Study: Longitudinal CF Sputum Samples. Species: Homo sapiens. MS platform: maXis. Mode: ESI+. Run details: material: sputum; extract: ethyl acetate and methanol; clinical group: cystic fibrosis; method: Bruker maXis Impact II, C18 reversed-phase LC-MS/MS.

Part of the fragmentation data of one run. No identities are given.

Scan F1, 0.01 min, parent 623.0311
285.9492 = 75 / 331.9519 = 112 / 349.9618 = 79 / 393.9634 = 156 / 413.9727 = 95 / 415.9724 = 107 / 456.0010 = 134 / 457.9789 = 76 / 475.9918 = 144 / 477.9850 = 163 / 478.9778 = 114 / 540.0068 = 1000 / 541.0072 = 153 / 558.0153 = 337 / 559.0164 = 81 / 560.0093 = 70 / 623.0325 = 980

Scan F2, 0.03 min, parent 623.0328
287.9392 = 68 / 289.9415 = 67 / 329.9615 = 91 / 331.9509 = 66 / 351.9651 = 67 / 393.9697 = 120 / 413.9765 = 131 / 455.9924 = 138 / 475.9929 = 260 / 477.9862 = 146 / 478.9769 = 65 / 540.0010 = 655 / 540.9982 = 87 / 558.0207 = 121 / 559.0146 = 72 / 623.0298 = 1000

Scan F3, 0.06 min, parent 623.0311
248.9796 = 108 / 333.9471 = 165 / 352.9471 = 113 / 393.9649 = 168 / 413.9719 = 104 / 455.9957 = 168 / 457.9787 = 161 / 475.9946 = 105 / 477.9846 = 342 / 540.0109 = 708 / 558.0134 = 295 / 623.0276 = 1000

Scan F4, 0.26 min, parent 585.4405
112.9207 = 14 / 114.9187 = 12 / 127.1161 = 10 / 155.1217 = 22 / 156.1149 = 9 / 157.1343 = 15 / 186.0071 = 13 / 191.0903 = 9 / 237.1069 = 12 / 246.2521 = 10 / 274.0378 = 13 / 525.4437 = 9 / 566.4381 = 10 / 567.9067 = 34 / 568.4208 = 14 / 568.9133 = 12 / 583.4383 = 25 / 585.4418 = 1000

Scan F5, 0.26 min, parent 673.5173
112.9197 = 13 / 114.9186 = 18 / 254.8885 = 11 / 446.3041 = 7 / 456.4425 = 8 / 489.3174 = 8 / 519.3804 = 7 / 567.9177 = 9 / 610.4116 = 8 / 613.4966 = 17 / 616.4355 = 7 / 671.5045 = 10 / 673.5166 = 1000

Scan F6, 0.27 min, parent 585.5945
96.9627 = 7 / 112.9511 = 9 / 164.1100 = 6 / 175.2100 = 5 / 207.1599 = 6 / 385.2630 = 5 / 470.3935 = 6 / 525.5640 = 10 / 536.0319 = 5 / 568.0626 = 10 / 568.5699 = 8 / 569.0662 = 5 / 583.5952 = 5 / 585.5932 = 1000

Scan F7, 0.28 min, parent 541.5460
112.9477 = 11 / 114.9496 = 13 / 176.1572 = 13 / 186.0537 = 10 / 191.1735 = 19 / 210.1609 = 14 / 272.1069 = 9 / 541.5461 = 1000

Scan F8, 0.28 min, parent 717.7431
114.9483 = 9 / 182.0527 = 7 / 568.0591 = 11 / 646.5498 = 6 / 657.7007 = 12 / 684.6556 = 6 / 714.7487 = 6 / 715.7129 = 9 / 717.7421 = 1000

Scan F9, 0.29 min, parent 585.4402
101.0910 = 10 / 112.9210 = 33 / 114.9183 = 11 / 155.1179 = 12 / 166.0308 = 18 / 176.1092 = 10 / 180.0486 = 11 / 191.0869 = 12 / 219.1380 = 20 / 273.9925 = 14 / 278.0314 = 11 / 309.1656 = 10 / 389.2278 = 12 / 413.2939 = 10 / 567.9131 = 33 / 568.4058 = 12 / 568.9227 = 13 / 583.4413 = 15 / 585.4389 = 1000

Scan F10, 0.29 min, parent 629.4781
112.9186 = 37 / 114.9159 = 14 / 176.1104 = 11 / 178.0682 = 14 / 192.0832 = 11 / 226.0860 = 13 / 235.1132 = 17 / 236.0976 = 11 / 567.9274 = 11 / 569.4643 = 13 / 629.4775 = 1000

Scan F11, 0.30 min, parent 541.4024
112.9219 = 35 / 235.1149 = 29 / 236.0988 = 18 / 328.1318 = 17 / 541.4030 = 1000

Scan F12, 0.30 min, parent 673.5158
112.9206 = 28 / 114.9290 = 19 / 177.0656 = 18 / 192.0846 = 20 / 207.1012 = 15 / 226.0869 = 20 / 242.0851 = 16 / 603.4263 = 16 / 673.5152 = 1000
